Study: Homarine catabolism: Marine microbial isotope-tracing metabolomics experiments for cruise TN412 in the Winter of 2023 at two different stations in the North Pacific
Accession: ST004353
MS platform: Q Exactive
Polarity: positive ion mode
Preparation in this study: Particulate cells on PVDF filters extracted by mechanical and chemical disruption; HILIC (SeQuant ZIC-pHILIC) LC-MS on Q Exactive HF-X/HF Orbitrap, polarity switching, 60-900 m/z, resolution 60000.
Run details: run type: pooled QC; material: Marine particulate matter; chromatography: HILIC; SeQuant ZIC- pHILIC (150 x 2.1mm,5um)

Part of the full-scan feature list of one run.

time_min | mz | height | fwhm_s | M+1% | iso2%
1.75 | 312.181 | 8.9e4 | 11 | - | -
1.75 | 135.081 | 5.8e4 | 18 | - | -
1.75 | 183.102 | 5.8e4 | 11 | - | -
1.75 | 464.249 | 5.8e4 | 15 | - | -
1.75 | 286.202 | 5.5e4 | 18 | - | -
1.75 | 246.170 | 4.6e4 | 12 | - | -
1.75 | 311.170 | 4.5e4 | 7 | - | -
1.75 | 378.264 | 4.3e4 | 20 | - | -
1.75 | 612.323 | 3.8e4 | 11 | - | -
1.75 | 288.217 | 3.4e4 | 24 | - | -
1.76 | 328.197 | 1.7e5 | 10 | - | -
1.76 | 172.133 | 7.6e4 | 21 | - | -
1.76 | 194.154 | 6.9e4 | 13 | - | -
1.76 | 144.138 | 5.8e4 | 6 | - | -
1.76 | 371.183 | 4.3e4 | 15 | - | -
1.76 | 103.087 | 3.7e4 | 74 | - | -
1.76 | 356.228 | 3.5e4 | 9 | - | -
1.76 | 477.310 | 3.5e4 | 13 | - | -
1.76 | 290.196 | 3.4e4 | 27 | - | -
1.76 | 312.229 | 2.5e4 | 5 | - | -
1.76 | 133.101 | 2.5e4 | 8 | - | -
1.78 | 121.065 | 1.6e5 | 18 | - | -
1.78 | 238.201 | 1.1e5 | 6 | - | -
1.78 | 156.138 | 1.1e5 | 10 | - | -
1.78 | 480.244 | 4.9e4 | 14 | - | -
1.78 | 524.270 | 4.7e4 | 29 | - | -
1.78 | 225.112 | 3.2e4 | 14 | - | -
1.78 | 243.207 | 3.1e4 | 39 | - | -
1.78 | 354.213 | 2.9e4 | 11 | - | -
1.78 | 290.233 | 2.6e4 | 6 | - | -
1.78 | 496.240 | 2.5e4 | 7 | - | -
1.79 | 193.144 | 1.5e5 | 8 | - | -
1.79 | 184.170 | 1.4e5 | 14 | - | -
1.79 | 135.102 | 1.2e5 | 6 | - | -
1.79 | 363.216 | 8.4e4 | 6 | - | -
1.79 | 210.170 | 8.0e4 | 6 | - | -
1.79 | 433.284 | 5.0e4 | 11 | - | -
1.79 | 295.190 | 4.5e4 | 10 | - | -
1.79 | 294.155 | 4.3e4 | 17 | - | -
1.79 | 436.254 | 3.8e4 | 6 | - | -
1.79 | 114.113 | 3.8e4 | 13 | - | -
1.79 | 223.154 | 3.5e4 | 5 | - | -
1.79 | 267.181 | 3.4e4 | 9 | - | -
1.79 | 150.027 | 2.7e4 | 13 | - | -
1.79 | 217.191 | 2.4e4 | 7 | - | -
1.81 | 314.217 | 4.3e4 | 16 | - | -
1.81 | 143.154 | 2.9e4 | 10 | - | -
1.81 | 216.160 | 2.8e4 | 8 | - | -
1.81 | 452.214 | 2.6e4 | 8 | - | -
1.81 | 224.165 | 2.5e4 | 6 | - | -
1.81 | 598.307 | 2.5e4 | 10 | - | -
1.83 | 321.155 | 1.4e5 | 9 | - | -
1.83 | 308.170 | 9.1e4 | 8 | - | -
1.83 | 212.164 | 6.0e4 | 7 | - | -
1.83 | 418.207 | 5.8e4 | 13 | - | -
1.83 | 270.170 | 5.1e4 | 13 | - | -
1.83 | 291.144 | 4.7e4 | 9 | - | -
1.83 | 117.091 | 4.1e4 | 12 | - | -
1.83 | 89.072 | 4.0e4 | 18 | - | -
1.83 | 494.259 | 3.9e4 | 18 | - | -
1.83 | 158.118 | 3.9e4 | 25 | - | -
1.83 | 84.081 | 3.2e4 | 6 | - | -
1.83 | 424.184 | 3.1e4 | 7 | - | -
1.83 | 412.269 | 2.7e4 | 17 | - | -
1.83 | 110.072 | 2.4e4 | 4 | - | -
1.84 | 312.202 | 2.2e5 | 9 | 12 | -
1.84 | 117.055 | 1.4e5 | 9 | - | -
1.84 | 327.201 | 1.1e5 | 10 | - | -
1.84 | 171.138 | 7.6e4 | 14 | - | -
1.84 | 358.259 | 6.9e4 | 14 | - | -
1.84 | 343.137 | 5.3e4 | 8 | - | -
1.84 | 303.144 | 4.0e4 | 10 | - | -
1.84 | 160.097 | 3.6e4 | 11 | - | -
1.84 | 340.212 | 3.5e4 | 21 | - | -
1.84 | 239.113 | 3.5e4 | 6 | - | -
1.84 | 330.228 | 3.3e4 | 13 | - | -
1.84 | 131.086 | 3.2e4 | 7 | - | -
1.84 | 315.301 | 3.1e4 | 87 | - | -
1.84 | 466.229 | 2.6e4 | 6 | - | -
1.86 | 258.170 | 2.6e4 | 5 | - | -
1.87 | 86.097 | 8.9e4 | 113 | - | -
1.87 | 336.202 | 5.5e4 | 11 | - | -
1.87 | 108.081 | 3.9e4 | 22 | - | -
1.87 | 215.176 | 3.8e4 | 9 | - | -
1.87 | 435.182 | 3.2e4 | 20 | - | -
1.87 | 200.128 | 2.8e4 | 10 | - | -
1.87 | 376.248 | 2.5e4 | 6 | - | -
1.87 | 157.122 | 2.5e4 | 7 | - | -
1.89 | 314.196 | 1.3e5 | 15 | 20 | -
1.89 | 272.186 | 5.9e4 | 25 | - | -
1.89 | 350.197 | 4.6e4 | 23 | - | -
1.89 | 274.201 | 4.5e4 | 11 | - | -
1.89 | 492.324 | 4.3e4 | 93 | - | -
1.89 | 295.157 | 3.6e4 | 5 | - | -
1.89 | 483.263 | 2.4e4 | 8 | - | -
1.90 | 253.165 | 3.5e4 | 18 | - | -
1.90 | 195.088 | 3.2e4 | 17 | - | -
1.90 | 125.090 | 2.7e4 | 17 | - | -
1.90 | 118.123 | 2.7e4 | 11 | - | -
1.92 | 422.239 | 1.6e5 | 12 | - | -
